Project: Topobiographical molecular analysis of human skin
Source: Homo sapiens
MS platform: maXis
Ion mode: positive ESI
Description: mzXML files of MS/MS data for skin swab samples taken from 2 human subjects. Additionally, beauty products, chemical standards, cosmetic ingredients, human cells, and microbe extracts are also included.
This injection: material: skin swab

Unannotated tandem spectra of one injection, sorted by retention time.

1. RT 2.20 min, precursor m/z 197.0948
mz,intensity
95.0504,11
108.0178,8
110.0325,10
125.0606,21
149.0598,12
151.0386,100
152.0429,10
179.0705,56
180.0763,9
181.0830,22

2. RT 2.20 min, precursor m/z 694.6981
mz,intensity
168.0831,58
177.0835,100
266.1530,59
386.1905,53
402.1698,66
518.2554,64
559.9184,63
594.5258,56
643.3300,52
651.7899,55

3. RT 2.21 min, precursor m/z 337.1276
mz,intensity
97.0673,38
120.0057,38
121.0688,38
137.0609,38
188.0703,100
189.0744,51
195.0314,42
196.1019,42
281.0970,40
317.1085,38

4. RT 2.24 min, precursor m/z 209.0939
mz,intensity
105.0330,46
129.1001,60
147.0820,27
149.0591,55
158.0760,28
166.0604,45
178.0618,85
194.0574,100
195.0594,34
207.1200,32

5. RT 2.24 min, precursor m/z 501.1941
mz,intensity
110.9752,13
125.0580,17
153.0558,14
185.0864,30
243.1361,13
313.1130,16
341.1063,12
351.0980,20
498.1486,100
499.1531,12

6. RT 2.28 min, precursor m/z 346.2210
mz,intensity
133.0854,47
163.0749,21
177.1122,23
185.0846,14
187.1064,14
215.1026,27
221.1394,13
239.1492,11
311.1291,11
327.2017,100

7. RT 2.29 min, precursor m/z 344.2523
mz,intensity
105.0327,18
133.0860,76
134.0898,11
163.0752,91
164.0791,11
177.1115,19
221.1372,10
283.1753,9
327.2007,100
328.2025,12

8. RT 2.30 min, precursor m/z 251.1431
mz,intensity
129.0533,25
136.0780,44
173.0807,26
185.1251,25
187.1128,27
196.0797,27
217.1082,100
218.1124,40
224.0793,27
233.1333,34

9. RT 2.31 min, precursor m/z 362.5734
mz,intensity
105.0334,18
129.1051,10
143.1172,33
147.0410,10
159.0775,10
163.0749,100
164.0785,18
171.1131,14
213.1595,20
343.1546,11

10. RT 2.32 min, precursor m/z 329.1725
mz,intensity
105.0350,14
120.0811,14
136.0749,44
137.0798,13
149.0595,100
169.1320,27
213.1717,15
215.1059,14
229.1544,20
231.1708,13

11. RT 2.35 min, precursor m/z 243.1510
mz,intensity
132.1022,53
133.1056,12
141.0633,14
149.1370,17
153.0887,22
197.1290,100
198.1310,23
211.1299,52
225.1206,13
241.1392,46

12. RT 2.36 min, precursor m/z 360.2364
mz,intensity
105.0352,48
137.1331,8
163.0739,100
164.0805,12
182.0861,8
201.1218,11
211.1122,8
229.1190,22
302.1421,9
342.1961,12

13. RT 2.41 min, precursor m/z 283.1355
mz,intensity
119.0535,17
155.1100,17
156.0723,18
183.0289,17
216.0038,25
237.8510,19
249.1503,17
265.1361,29
273.1727,18
281.1360,100

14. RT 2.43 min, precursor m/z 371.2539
mz,intensity
133.0866,100
176.0974,8
177.1111,29
221.1371,10
253.0824,11
265.1646,8
283.1732,19
327.2002,10
328.2155,12
369.2006,8

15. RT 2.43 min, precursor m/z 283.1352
mz,intensity
126.1016,56
162.0807,51
171.1006,44
176.0199,44
189.1265,47
195.0673,44
243.2382,51
263.2348,46
265.1378,86
281.1374,100

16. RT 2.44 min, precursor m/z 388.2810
mz,intensity
133.0858,48
177.1131,57
221.1360,12
265.1727,8
283.1708,9
327.2000,10
371.2290,100
372.2310,19
373.2284,10
386.2263,8

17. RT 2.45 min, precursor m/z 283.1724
mz,intensity
82.9509,28
95.0520,26
117.0681,29
149.1436,26
191.9943,31
195.1507,28
261.2483,29
265.1451,57
266.1398,32
281.1376,100

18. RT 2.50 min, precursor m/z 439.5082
mz,intensity
110.0726,20
129.1032,32
203.0685,24
221.0808,24
253.0937,27
430.4733,25
430.7218,44
434.9747,100
435.2249,33
435.4769,32

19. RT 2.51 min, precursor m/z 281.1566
mz,intensity
107.0516,30
109.0627,33
129.0978,34
142.0805,55
144.0807,33
148.0916,33
211.1136,33
261.1293,34
265.1382,100
279.1214,74

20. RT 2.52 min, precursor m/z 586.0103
mz,intensity
129.1027,75
221.0717,80
248.1231,65
257.1347,90
339.1769,68
365.1322,83
423.1877,77
480.2186,100
553.8099,83
582.7833,63

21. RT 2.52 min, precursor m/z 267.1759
mz,intensity
87.9553,23
105.0388,25
136.0755,26
173.0673,24
209.1142,37
217.1420,27
249.1470,24
250.0706,26
265.1017,34
265.1414,100

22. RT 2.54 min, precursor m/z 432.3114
mz,intensity
133.0853,24
177.1119,16
221.1356,17
265.1630,7
309.1912,5
371.2277,11
415.2543,100
416.2578,36

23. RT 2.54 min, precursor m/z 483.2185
mz,intensity
107.0454,32
137.0606,35
204.0493,38
213.0884,32
277.1204,33
297.1093,57
315.1228,100
316.1234,35
338.1036,32
460.8652,25

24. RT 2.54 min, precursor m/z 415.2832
mz,intensity
131.0724,9
133.0859,100
177.1128,63
178.1117,12
217.1273,10
221.1388,16
266.1608,12
309.1928,10
371.2239,11
372.2262,11

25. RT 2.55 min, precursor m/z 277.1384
mz,intensity
103.0548,30
107.0515,9
117.0013,10
120.0805,100
121.0853,13
166.0871,84
167.0879,11
197.0858,10
231.1113,58
232.1176,15

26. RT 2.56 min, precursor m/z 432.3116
mz,intensity
133.0863,32
134.0887,5
177.1121,23
178.1144,6
221.1380,10
265.1638,5
371.2231,5
415.2545,100
416.2559,22

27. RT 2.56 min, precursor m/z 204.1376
mz,intensity
102.0546,4
118.0900,4
130.0665,5
132.1027,15
133.1045,4
150.9825,4
158.1179,100
158.9420,4
159.1216,16

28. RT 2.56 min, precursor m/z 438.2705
mz,intensity
120.0785,100
136.0547,53
143.0086,53
160.9940,57
211.0529,51
213.1552,55
238.1515,51
313.1057,86
367.1629,59
420.2194,59

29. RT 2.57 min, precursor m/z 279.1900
mz,intensity
103.0533,6
104.0584,7
120.0805,100
121.0838,10
131.0509,7
160.0544,5
166.0859,26
203.0962,6
207.0874,5
234.0636,5

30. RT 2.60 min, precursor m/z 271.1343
mz,intensity
137.0957,70
144.0615,73
148.0649,76
155.1471,92
157.0820,68
165.0705,70
168.0763,68
224.0701,76
247.0260,95
269.1489,100

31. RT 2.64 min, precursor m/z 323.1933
mz,intensity
155.0693,17
173.0811,25
199.0930,12
217.1063,100
218.1099,10
219.1113,10
261.1350,10
285.2837,9
321.1389,9
323.1927,9

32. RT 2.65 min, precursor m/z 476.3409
mz,intensity
133.0863,17
177.1117,21
221.1373,9
265.1649,9
309.1904,5
371.2292,5
415.2534,6
459.2799,100
460.2828,26
461.2861,5

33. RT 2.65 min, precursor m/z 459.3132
mz,intensity
133.0865,100
134.0868,22
175.0991,13
177.1121,85
221.1375,37
239.1480,26
265.1618,15
283.1746,12
371.2251,21
415.2569,24

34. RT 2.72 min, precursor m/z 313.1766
mz,intensity
103.0532,11
105.0322,25
120.0805,38
149.0588,100
151.0396,22
208.0223,8
211.0791,20
243.0803,9
247.1708,8
274.1069,9

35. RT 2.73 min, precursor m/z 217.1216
mz,intensity
101.0599,5
111.0439,43
129.0550,10
155.0692,49
156.0734,5
173.0807,100
174.0826,10
189.0920,5
199.0945,12

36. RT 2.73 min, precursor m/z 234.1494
mz,intensity
111.0460,9
129.0558,4
155.0706,15
173.0804,35
174.0841,7
199.0949,5
217.1078,100
218.1099,13
219.1093,7

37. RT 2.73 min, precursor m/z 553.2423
mz,intensity
129.1058,5
130.0665,6
239.0873,11
267.0554,6
337.1039,100
338.1074,28
363.1735,6
365.1365,7
375.6815,6
528.9909,6

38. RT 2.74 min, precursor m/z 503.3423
mz,intensity
133.0864,100
177.1125,53
221.1381,27
265.1609,11
266.1685,11
267.1571,12
309.1885,10
353.2183,12
371.2279,14
459.2818,9

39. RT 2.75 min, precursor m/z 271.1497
mz,intensity
131.0890,84
141.0892,84
143.0919,100
145.0178,81
150.0580,94
162.0200,90
217.1201,97
229.0803,84
239.1252,94
249.1095,84

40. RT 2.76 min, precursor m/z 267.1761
mz,intensity
115.0469,25
120.0841,26
123.0767,24
139.1052,25
210.1354,29
231.1464,27
243.1081,26
252.1786,26
265.1033,100
265.1407,76

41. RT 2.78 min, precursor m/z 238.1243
mz,intensity
103.0526,36
120.0817,100
121.0829,16
127.0815,18
129.0702,25
163.0759,18
166.0875,39
192.1018,53
193.1088,25
219.1090,20

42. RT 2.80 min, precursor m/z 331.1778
mz,intensity
105.0337,30
137.0606,44
149.0601,100
151.0758,34
189.0930,13
255.1000,24
282.1202,15
285.1116,14
287.1299,23
313.1430,17

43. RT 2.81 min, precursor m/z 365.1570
mz,intensity
120.0805,23
148.0481,24
149.0561,27
159.0297,16
201.1202,18
218.1284,29
236.1402,100
329.1816,17
363.1446,29
363.1770,27

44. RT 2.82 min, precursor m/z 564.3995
mz,intensity
133.0859,23
177.1124,18
221.1392,7
265.1625,5
309.1880,7
397.2407,5
441.2716,6
547.3330,100
548.3352,32
549.3362,10

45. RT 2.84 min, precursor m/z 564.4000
mz,intensity
133.0868,12
177.1122,17
221.1383,13
265.1656,7
309.1908,5
353.2150,6
397.2445,5
547.3325,100
548.3365,33
549.3389,7

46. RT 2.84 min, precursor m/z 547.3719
mz,intensity
133.0861,100
175.0978,15
177.1118,80
221.1398,51
328.1313,15
337.1047,16
371.2277,15
441.2592,14
459.2801,15
504.3020,18

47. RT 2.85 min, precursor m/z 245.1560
mz,intensity
107.0845,11
125.0967,85
126.0993,13
135.0801,16
153.0915,11
171.1018,100
172.1051,14
189.1114,48
227.1272,30
229.1125,12

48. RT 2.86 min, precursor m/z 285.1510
mz,intensity
131.0707,82
169.0573,82
178.9975,82
184.1037,73
194.9951,71
215.1076,97
227.0731,82
243.2320,71
258.2774,76
283.1516,100

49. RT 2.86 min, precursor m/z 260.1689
mz,intensity
133.0495,43
160.0593,56
162.1086,25
171.1057,43
188.0551,33
189.1143,65
227.1250,41
242.1386,42
245.1360,54
258.1703,100

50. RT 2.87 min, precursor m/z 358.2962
mz,intensity
105.0363,20
106.0357,14
163.0749,100
199.1806,25
205.0845,9
223.0759,9
227.1757,29
245.1865,25
263.1154,12
319.0586,14

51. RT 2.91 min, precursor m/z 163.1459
mz,intensity
101.0958,23
105.0332,10
107.0701,100
108.0753,5

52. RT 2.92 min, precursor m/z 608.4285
mz,intensity
133.0850,25
177.1136,17
194.0827,13
265.1633,17
267.1561,26
309.1928,17
365.1259,14
591.3580,100
592.3591,28
593.3553,15

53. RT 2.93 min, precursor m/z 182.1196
mz,intensity
107.0708,13
154.0741,7
163.1325,100
164.1358,10

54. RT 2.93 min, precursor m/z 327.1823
mz,intensity
101.0951,5
103.0533,5
107.0700,34
122.0326,4
133.0641,11
137.0595,26
163.0750,24
163.1328,100
164.1363,11
295.1345,7

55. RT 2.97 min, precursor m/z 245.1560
mz,intensity
97.1005,25
125.0971,100
143.1071,14
158.9987,14
171.1017,96
172.1047,19
189.1124,85
214.0882,24
227.1276,85
228.1272,13

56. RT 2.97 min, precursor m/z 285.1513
mz,intensity
109.0668,59
137.0948,57
182.1074,61
185.0601,70
205.1201,100
214.0813,73
214.1144,64
261.1073,93
279.1101,75
283.1516,89

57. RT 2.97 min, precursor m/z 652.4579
mz,intensity
133.0867,21
177.1127,14
221.1375,10
309.1891,12
337.1057,9
353.2134,5
393.1874,10
635.3844,100
636.3877,31
637.3901,10

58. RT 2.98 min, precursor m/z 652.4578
mz,intensity
133.0867,28
177.1133,14
221.1385,16
337.1048,48
338.1052,10
353.2191,9
547.3311,10
635.3846,100
636.3893,46
637.3864,13

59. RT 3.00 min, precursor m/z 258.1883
mz,intensity
95.0910,69
111.0442,67
143.1061,100
154.1260,78
155.0753,67
169.1245,69
182.1074,69
193.0825,75
215.7555,69
248.0717,69

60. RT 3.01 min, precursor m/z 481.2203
mz,intensity
137.0597,100
138.0616,10
285.1119,29
297.1109,21
315.1202,12
321.1271,9
421.1652,25
422.1701,8
433.1617,26
434.1623,8

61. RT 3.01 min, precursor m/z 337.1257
mz,intensity
111.0422,68
127.0389,83
155.0325,62
163.0713,92
208.0882,65
226.1465,62
247.0769,68
273.1069,68
293.1817,62
335.1557,100

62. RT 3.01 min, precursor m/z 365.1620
mz,intensity
170.0801,30
202.0972,30
216.1207,29
236.1391,100
248.0624,35
249.0781,32
307.1497,30
322.1275,40
363.1772,43
363.2196,48

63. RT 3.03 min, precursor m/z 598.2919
mz,intensity
173.0583,27
190.0605,14
205.0858,33
217.0836,22
235.0961,33
265.1064,100
266.1107,28
383.1503,14
401.1590,47
402.1629,21

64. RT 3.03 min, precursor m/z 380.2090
mz,intensity
103.0534,4
149.0575,7
150.0659,16
185.1115,6
219.1459,9
247.1492,5
248.1390,100
249.1439,22
285.0913,5
347.1664,7

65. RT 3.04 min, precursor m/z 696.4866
mz,intensity
133.0855,16
177.1103,17
221.1393,10
265.1647,10
309.1880,11
353.2155,7
591.3533,5
679.4097,100
680.4117,34
681.4229,14

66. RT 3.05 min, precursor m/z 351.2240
mz,intensity
133.0855,47
177.1135,26
188.0997,29
221.1373,44
232.1338,33
265.1685,23
340.2085,100
340.7097,58
341.2168,18
348.7170,32

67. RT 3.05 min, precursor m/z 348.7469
mz,intensity
133.0868,43
177.1107,44
185.1159,100
186.1196,22
199.1244,26
210.1172,18
221.1404,39
340.2078,92
340.7124,36
347.1460,18

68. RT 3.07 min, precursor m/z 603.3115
mz,intensity
191.0389,8
209.0492,28
227.0584,52
228.0617,8
245.0686,48
263.0786,19
365.1314,7
415.1637,100
416.1652,25
417.1713,11

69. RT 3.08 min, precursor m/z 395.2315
mz,intensity
102.0928,48
117.0703,43
168.0791,41
175.0033,43
185.1161,100
223.1041,55
233.1491,43
259.0516,45
281.1303,50
393.1874,59

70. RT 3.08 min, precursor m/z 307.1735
mz,intensity
131.0913,47
143.0872,49
181.0760,47
185.0656,57
193.0483,57
222.7568,49
245.0404,55
247.0904,89
283.0238,60
305.1364,100

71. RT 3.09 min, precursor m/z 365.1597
mz,intensity
86.9439,56
133.0850,100
185.1204,52
243.0958,56
266.1465,52
282.0889,75
302.2907,50
307.1478,50
308.1598,48
323.1492,48

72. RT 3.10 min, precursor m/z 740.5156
mz,intensity
133.0874,27
177.1127,34
309.1921,12
353.2117,11
395.2050,9
397.2431,11
579.8260,9
723.4382,100
724.4421,42
725.4469,11

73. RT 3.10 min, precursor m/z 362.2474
mz,intensity
105.0335,18
133.0864,54
155.0996,23
163.0765,53
177.1125,100
199.1241,42
221.1387,41
243.1501,32
265.1647,12
318.2001,14

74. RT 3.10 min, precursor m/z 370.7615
mz,intensity
133.0870,29
177.1120,22
188.1032,13
199.1259,29
211.1698,21
221.1377,22
243.1513,15
362.2205,100
362.7226,33
363.2250,13

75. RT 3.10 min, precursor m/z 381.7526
mz,intensity
133.0860,13
177.1104,13
210.1179,10
362.2204,24
362.7194,13
370.7352,23
371.2381,15
373.2119,100
373.7131,32
374.2171,13

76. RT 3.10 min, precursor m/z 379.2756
mz,intensity
133.0862,20
177.1111,16
277.0892,8
362.2209,72
362.7243,26
370.7370,43
371.2387,37
371.7387,7
373.2127,100
373.7140,20

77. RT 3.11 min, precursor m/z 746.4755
mz,intensity
137.0609,41
291.1563,37
342.0985,37
407.1999,38
495.2041,44
510.6634,38
581.7380,39
649.3961,39
707.3699,42
743.4668,100

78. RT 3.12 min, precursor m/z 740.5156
mz,intensity
133.0841,24
177.1119,37
237.0828,18
309.1851,27
321.1827,20
335.1794,21
383.1915,23
431.1647,21
723.4379,100
724.4408,41

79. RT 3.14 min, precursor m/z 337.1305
mz,intensity
185.1133,17
191.0697,16
192.0962,31
201.1316,17
215.1456,16
229.0954,17
263.0446,17
299.2697,17
301.0818,17
335.1826,100

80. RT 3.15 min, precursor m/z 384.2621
mz,intensity
102.0662,18
124.0783,12
133.0862,100
155.0999,37
177.1123,98
199.1243,59
221.1382,75
243.1507,72
265.1654,23
309.1862,18

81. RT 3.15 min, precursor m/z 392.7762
mz,intensity
133.0858,24
144.0761,12
177.1134,25
199.1248,18
221.1370,26
243.1509,24
254.1405,9
265.1632,12
384.2343,100
384.7376,29

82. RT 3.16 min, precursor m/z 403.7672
mz,intensity
133.0852,14
177.1117,16
210.1132,11
384.2332,37
384.7325,24
392.7470,60
393.2507,18
395.2251,100
395.7272,42
396.2267,27

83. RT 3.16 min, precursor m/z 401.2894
mz,intensity
133.0863,23
177.1114,14
232.1270,13
384.2345,59
384.7354,28
392.7469,89
393.2481,40
393.7477,12
395.2250,100
395.7287,32

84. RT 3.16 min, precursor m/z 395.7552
mz,intensity
133.0847,100
166.0914,48
177.1129,53
210.1178,69
254.1411,63
384.2316,79
384.7370,50
385.2310,56
393.2083,59
393.2525,60

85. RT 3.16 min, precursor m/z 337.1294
mz,intensity
107.0500,34
144.1014,29
145.0633,20
152.0791,27
236.1704,22
258.0821,55
267.0881,36
281.1368,20
283.1539,55
335.1814,100

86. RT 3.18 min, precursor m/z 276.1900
mz,intensity
107.0469,12
121.0710,7
149.1388,7
160.0786,7
183.1375,11
232.1798,100
233.1811,28
258.0807,12
267.0883,18
274.1135,7

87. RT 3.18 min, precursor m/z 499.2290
mz,intensity
145.1088,16
152.0424,16
185.0575,16
331.1199,23
335.1483,22
337.1050,100
369.1126,20
453.2906,19
491.7588,19
496.1820,40

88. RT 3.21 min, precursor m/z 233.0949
mz,intensity
84.9842,28
111.0464,31
120.0798,28
144.0712,27
173.0773,54
192.0880,29
199.0616,29
214.1028,33
217.1049,100
218.1182,29

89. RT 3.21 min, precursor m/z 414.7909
mz,intensity
133.0847,12
177.1126,8
199.1217,6
221.1361,7
233.0784,100
234.0836,14
243.1522,10
406.2466,24
406.7487,12
407.2498,8

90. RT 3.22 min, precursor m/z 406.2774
mz,intensity
133.0862,60
155.0997,26
177.1116,100
178.1149,16
199.1246,34
221.1383,36
233.0789,41
243.1510,31
244.1541,16
265.1633,15

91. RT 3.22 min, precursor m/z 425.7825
mz,intensity
133.0860,27
149.0599,43
217.1031,26
406.2484,29
406.7475,47
414.7671,34
415.2668,26
415.7654,28
417.2375,100
417.7389,97

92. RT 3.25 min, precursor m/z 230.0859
mz,intensity
100.0359,7
105.0328,76
132.0468,6
149.0076,7
149.0594,100
150.0627,32
180.0125,7
211.0967,67
211.7844,7
212.0996,15

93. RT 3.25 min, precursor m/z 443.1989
mz,intensity
133.0847,5
155.0983,11
177.1116,9
199.1288,4
233.0777,100
234.0821,11
428.2623,5

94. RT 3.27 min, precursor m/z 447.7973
mz,intensity
133.0876,53
232.1277,34
233.0799,48
428.2601,30
436.7754,86
437.2775,44
439.2546,100
439.7587,53
445.2868,47
446.2836,29

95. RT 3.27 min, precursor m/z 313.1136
mz,intensity
105.0336,30
145.0513,9
149.0586,100
150.0643,20
151.0421,11
173.1328,11
200.0643,9
210.1844,9
234.1763,10
297.1703,11

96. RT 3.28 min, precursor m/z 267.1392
mz,intensity
121.1016,43
123.0811,28
127.0546,28
177.1667,33
183.0800,32
210.0893,30
231.1344,36
244.0670,42
249.1481,81
265.1420,100

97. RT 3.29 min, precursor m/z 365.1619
mz,intensity
185.1162,70
195.0933,57
205.1273,48
215.1281,54
222.0687,48
243.0993,52
248.8083,51
251.1202,87
327.2304,51
363.1821,100

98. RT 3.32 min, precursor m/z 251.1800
mz,intensity
131.0502,60
133.1067,67
166.0716,67
174.1256,67
177.1480,63
194.1574,60
228.0821,65
235.1812,63
242.0969,65
249.1398,100

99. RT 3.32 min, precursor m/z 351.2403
mz,intensity
114.0882,29
139.0840,32
190.0539,43
235.1385,33
244.0885,32
264.0838,30
291.0779,30
349.1607,100
349.1890,51
349.2268,57

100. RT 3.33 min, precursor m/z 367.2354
mz,intensity
207.0823,5
251.1251,24
252.1242,7
291.1552,6
293.1382,7
307.1599,6
309.1656,11
365.1365,100
365.1933,23
365.2382,7
